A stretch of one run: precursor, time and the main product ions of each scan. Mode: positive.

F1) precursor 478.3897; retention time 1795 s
```
- 391.4315|0.12
- 393.2583|0.17
- 415.1972|0.12
- 418.3118|0.37
- 419.2099|0.37
- 420.2428|0.20
- 421.1376|0.25
- 434.3964|0.13
- 435.2823|0.11
- 442.2296|0.15
- 443.2488|0.24
- 459.4925|0.17
- 460.3681|0.82
- 461.3131|1.00
```

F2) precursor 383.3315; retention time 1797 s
```
- 123.1433|0.01
- 157.1061|0.01
- 163.1893|0.01
- 239.2599|0.01
- 247.2547|0.02
- 253.1020|0.02
- 295.2059|0.02
- 301.2512|0.01
- 323.1774|0.03
- 325.1529|0.01
- 327.0961|0.03
- 347.2468|0.01
- 365.2943|0.12
- 383.3342|1.00
```

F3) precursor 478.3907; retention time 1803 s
```
- 391.3570|0.06
- 393.1872|0.10
- 394.1662|0.05
- 417.4089|0.07
- 418.2952|0.16
- 419.1803|0.18
- 420.2865|0.10
- 421.1681|0.16
- 433.2564|0.05
- 442.2169|0.06
- 443.3065|0.17
- 460.4545|0.51
- 461.3203|0.55
- 478.3864|1.00
```

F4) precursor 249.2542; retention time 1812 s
```
- 118.1511|0.30
- 132.1505|1.00
- 207.1309|0.02
- 231.1541|0.10
```

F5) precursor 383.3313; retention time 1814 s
```
- 157.1185|0.01
- 163.2142|0.01
- 247.2416|0.02
- 253.2569|0.02
- 295.1714|0.02
- 301.1912|0.01
- 309.1925|0.01
- 323.1154|0.03
- 325.2183|0.01
- 327.1121|0.03
- 347.3553|0.01
- 365.3305|0.11
- 366.2357|0.01
- 383.3347|1.00
```

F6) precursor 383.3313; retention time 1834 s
```
- 137.0983|0.06
- 157.1751|0.10
- 239.2194|0.06
- 247.2545|0.08
- 253.1792|0.13
- 271.1816|0.07
- 295.1631|0.15
- 301.2891|0.09
- 309.3320|0.06
- 323.2297|0.24
- 325.1546|0.09
- 327.1203|0.20
- 347.2926|0.07
- 365.3267|1.00
```

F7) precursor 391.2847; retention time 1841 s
```
- 71.0670|0.16
- 114.1479|0.17
- 149.0138|1.00
- 149.9912|0.48
- 167.0341|0.20
- 168.0249|0.13
- 261.1733|0.09
- 262.0679|0.17
- 279.1532|0.48
- 280.1545|0.90
- 332.1842|0.15
- 373.3395|0.07
- 374.2163|0.29
- 375.1690|0.23
```

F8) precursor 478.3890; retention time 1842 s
```
- 365.1588|0.06
- 391.2749|0.08
- 393.1798|0.08
- 415.2603|0.10
- 418.2227|0.17
- 419.2961|0.20
- 420.3766|0.11
- 421.2055|0.10
- 437.3450|0.06
- 442.2918|0.06
- 443.3347|0.12
- 460.3968|0.40
- 461.2758|0.57
- 478.3866|1.00
```

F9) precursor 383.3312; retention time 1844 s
```
- 123.0864|0.09
- 137.0547|0.09
- 157.0769|0.13
- 163.1185|0.09
- 239.2364|0.08
- 247.2564|0.14
- 253.1463|0.20
- 295.1084|0.17
- 301.1942|0.08
- 323.1601|0.24
- 325.1587|0.10
- 327.0550|0.30
- 365.2865|1.00
- 366.2863|0.08
```

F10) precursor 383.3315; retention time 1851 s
```
- 157.1027|0.01
- 163.1525|0.01
- 253.0653|0.02
- 295.1671|0.01
- 301.2787|0.01
- 309.1338|0.01
- 323.2318|0.02
- 325.2477|0.01
- 327.1180|0.03
- 337.1670|0.01
- 347.1574|0.01
- 365.2657|0.12
- 366.3300|0.01
- 383.3354|1.00
```

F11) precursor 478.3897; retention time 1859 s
```
- 347.2007|0.13
- 391.2331|0.14
- 393.0930|0.20
- 418.1778|0.30
- 419.1357|0.37
- 420.2747|0.21
- 421.1570|0.33
- 433.2884|0.13
- 434.2156|0.15
- 435.2472|0.14
- 443.2924|0.22
- 460.4915|1.00
- 461.2881|0.89
- 469.6585|0.27
```

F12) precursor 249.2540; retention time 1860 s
```
- 118.1139|0.30
- 132.1432|1.00
- 203.1378|0.02
- 207.1487|0.02
- 231.1476|0.11
```

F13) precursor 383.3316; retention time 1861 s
```
- 157.1031|0.11
- 163.1691|0.12
- 247.2350|0.14
- 253.1625|0.18
- 271.2538|0.07
- 281.2486|0.08
- 295.1627|0.15
- 301.2039|0.09
- 323.2773|0.28
- 325.2160|0.08
- 327.1213|0.31
- 337.2617|0.07
- 365.3157|1.00
- 366.2071|0.11
```

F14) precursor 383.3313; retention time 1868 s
```
- 123.1323|0.06
- 157.1052|0.10
- 163.1931|0.09
- 239.2251|0.08
- 247.2190|0.09
- 253.1593|0.17
- 267.1067|0.07
- 295.1775|0.14
- 309.1855|0.06
- 323.2142|0.22
- 325.1763|0.09
- 327.0856|0.24
- 347.2614|0.07
- 365.3180|1.00
```

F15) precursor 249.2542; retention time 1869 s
```
- 118.1331|0.29
- 132.1226|1.00
- 203.2317|0.02
- 207.0833|0.02
- 231.0856|0.10
```

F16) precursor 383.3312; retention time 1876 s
```
- 122.9911|0.10
- 157.1193|0.10
- 163.1232|0.09
- 239.2393|0.08
- 253.1730|0.18
- 295.2792|0.13
- 301.3162|0.08
- 309.1746|0.08
- 323.1926|0.26
- 325.1745|0.11
- 327.1308|0.21
- 347.2457|0.09
- 365.2847|1.00
- 366.3498|0.08
```

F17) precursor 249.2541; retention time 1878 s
```
- 118.1093|0.27
- 132.1303|1.00
- 231.1517|0.11
```

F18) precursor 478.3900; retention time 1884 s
```
- 391.3816|0.05
- 393.0967|0.07
- 418.2840|0.13
- 419.2130|0.18
- 420.2169|0.08
- 421.2350|0.07
- 434.2848|0.06
- 435.2381|0.06
- 443.2972|0.09
- 459.5327|0.12
- 460.4612|0.42
- 461.3069|0.52
- 469.8476|0.06
- 478.3853|1.00
```

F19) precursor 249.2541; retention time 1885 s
```
- 118.1014|0.29
- 132.0984|1.00
- 188.9676|0.02
- 231.1180|0.11
```

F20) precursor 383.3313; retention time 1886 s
```
- 123.0960|0.08
- 157.0995|0.13
- 163.1991|0.10
- 211.1605|0.08
- 247.2412|0.11
- 253.1841|0.23
- 295.1773|0.10
- 301.3000|0.09
- 323.1385|0.30
- 325.1361|0.10
- 327.2027|0.30
- 347.2073|0.08
- 365.2997|1.00
- 366.2608|0.09
```

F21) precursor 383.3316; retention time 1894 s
```
- 123.0458|0.08
- 157.1350|0.11
- 163.1908|0.08
- 209.1256|0.07
- 239.2466|0.07
- 253.1514|0.18
- 267.1906|0.08
- 295.1837|0.11
- 301.2079|0.10
- 323.2252|0.23
- 325.2430|0.13
- 327.0843|0.25
- 337.2706|0.08
- 365.2516|1.00
```

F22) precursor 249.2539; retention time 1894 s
```
- 118.1266|0.27
- 132.1060|1.00
- 231.1263|0.11
```

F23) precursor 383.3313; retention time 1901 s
```
- 123.0490|0.09
- 137.0537|0.08
- 157.0985|0.11
- 163.1498|0.08
- 247.2319|0.12
- 253.1541|0.18
- 295.1333|0.18
- 309.1154|0.09
- 323.0893|0.29
- 325.2411|0.10
- 327.0689|0.26
- 337.2185|0.08
- 365.2828|1.00
- 366.1206|0.09
```

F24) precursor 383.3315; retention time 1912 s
```
- 122.9978|0.10
- 137.1646|0.09
- 157.0580|0.10
- 239.1725|0.09
- 247.2195|0.11
- 253.1547|0.20
- 271.1294|0.08
- 295.1515|0.15
- 323.1505|0.25
- 325.2347|0.11
- 327.1017|0.24
- 355.2474|0.07
- 365.2534|1.00
- 366.2352|0.08
```

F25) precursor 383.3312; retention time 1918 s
```
- 137.1320|0.08
- 157.1026|0.11
- 239.1329|0.08
- 247.2450|0.11
- 253.1115|0.16
- 295.1444|0.12
- 301.3302|0.09
- 323.1205|0.25
- 325.1355|0.08
- 327.1054|0.26
- 339.2109|0.07
- 341.1914|0.07
- 347.2531|0.08
- 365.2828|1.00
```

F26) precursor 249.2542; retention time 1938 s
```
- 118.0780|0.26
- 132.0966|1.00
- 231.1463|0.11
```

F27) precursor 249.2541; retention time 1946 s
```
- 118.0994|0.27
- 132.0880|1.00
- 189.0883|0.02
- 231.1305|0.12
```

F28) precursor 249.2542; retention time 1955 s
```
- 118.1297|0.27
- 132.1617|1.00
- 231.1399|0.10
```

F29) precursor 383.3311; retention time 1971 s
```
- 123.0116|0.08
- 157.1571|0.12
- 163.1181|0.08
- 239.2398|0.09
- 247.3037|0.12
- 253.2392|0.16
- 295.1619|0.12
- 309.2543|0.07
- 323.1822|0.25
- 325.2491|0.09
- 327.1195|0.27
- 339.2428|0.06
- 365.2957|1.00
- 366.2811|0.07
```

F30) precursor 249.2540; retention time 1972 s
```
- 118.1024|0.29
- 132.0978|1.00
- 189.0670|0.03
- 203.2379|0.02
- 231.1842|0.11
```

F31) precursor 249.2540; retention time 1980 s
```
- 118.1090|0.30
- 132.1432|1.00
- 207.2028|0.02
- 231.1155|0.11
```

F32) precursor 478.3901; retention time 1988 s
```
- 391.2591|0.07
- 393.0243|0.12
- 415.1874|0.06
- 418.2518|0.19
- 419.1870|0.16
- 420.1606|0.08
- 421.1904|0.17
- 433.4441|0.06
- 442.4795|0.06
- 443.3342|0.13
- 460.5451|0.45
- 461.4588|0.48
- 469.7479|0.07
- 478.3862|1.00
```

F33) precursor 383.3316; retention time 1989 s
```
- 137.1566|0.07
- 157.0827|0.10
- 163.1550|0.13
- 239.2221|0.07
- 247.3017|0.15
- 253.1483|0.21
- 295.0994|0.14
- 301.1558|0.10
- 323.1379|0.29
- 325.1394|0.07
- 327.1235|0.22
- 337.2137|0.08
- 347.1508|0.08
- 365.3064|1.00
```

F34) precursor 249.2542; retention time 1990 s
```
- 118.1502|0.30
- 132.1292|1.00
- 189.1463|0.02
- 207.1217|0.02
- 231.1937|0.11
```

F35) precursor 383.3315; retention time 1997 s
```
- 123.0740|0.01
- 137.0314|0.01
- 163.1507|0.01
- 239.1766|0.01
- 247.2379|0.01
- 251.1461|0.01
- 253.2049|0.02
- 295.1985|0.01
- 301.1274|0.01
- 323.1179|0.03
- 325.1240|0.01
- 327.1007|0.03
- 365.2715|0.13
- 383.3268|1.00
```

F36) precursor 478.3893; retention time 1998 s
```
- 391.2834|0.08
- 393.1116|0.14
- 417.4662|0.12
- 418.2832|0.21
- 419.1729|0.19
- 420.2848|0.11
- 421.1542|0.12
- 434.2324|0.06
- 437.2139|0.06
- 442.3731|0.10
- 443.2611|0.17
- 460.3759|0.52
- 461.3014|0.54
- 478.3829|1.00
```

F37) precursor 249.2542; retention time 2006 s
```
- 118.1024|0.29
- 132.1471|1.00
- 189.1844|0.03
- 231.1426|0.10
```

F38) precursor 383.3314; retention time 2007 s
```
- 137.0828|0.01
- 157.0686|0.01
- 163.1301|0.01
- 247.2830|0.01
- 253.1313|0.01
- 295.1530|0.02
- 301.2849|0.01
- 309.2161|0.01
- 323.1840|0.03
- 325.1739|0.01
- 327.0830|0.03
- 347.1352|0.01
- 365.2725|0.11
- 383.3358|1.00
```

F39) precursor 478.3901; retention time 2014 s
```
- 365.1321|0.12
- 393.0005|0.18
- 415.0688|0.16
- 418.1786|0.29
- 419.1465|0.30
- 420.1686|0.12
- 421.1513|0.19
- 435.2066|0.11
- 442.3660|0.18
- 443.2477|0.22
- 459.2596|0.15
- 460.3285|0.79
- 461.2605|1.00
- 469.6855|0.11
```

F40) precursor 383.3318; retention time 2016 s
```
- 137.1007|0.01
- 157.1733|0.01
- 163.1659|0.01
- 213.0943|0.01
- 239.2013|0.01
- 247.2338|0.01
- 253.1516|0.02
- 295.2482|0.02
- 301.1623|0.01
- 323.1447|0.03
- 325.1528|0.01
- 327.0947|0.03
- 365.2786|0.10
- 383.3271|1.00
```

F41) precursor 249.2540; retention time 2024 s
```
- 118.0812|0.29
- 132.0939|1.00
- 189.1127|0.02
- 203.1610|0.02
- 207.1853|0.02
- 231.1163|0.10
```

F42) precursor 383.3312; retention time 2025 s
```
- 137.1360|0.07
- 157.1007|0.13
- 163.1546|0.10
- 239.1693|0.10
- 247.2349|0.09
- 251.1672|0.08
- 253.2225|0.15
- 295.1411|0.15
- 301.1774|0.10
- 323.2010|0.23
- 325.1118|0.09
- 327.1632|0.24
- 365.3066|1.00
- 366.2901|0.07
```

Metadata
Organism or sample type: Homo sapiens
Instrument: LTQ Velos ETD
Clinical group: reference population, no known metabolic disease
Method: LC-MS/MS lipidomics positive mode
Material: blood plasma
Data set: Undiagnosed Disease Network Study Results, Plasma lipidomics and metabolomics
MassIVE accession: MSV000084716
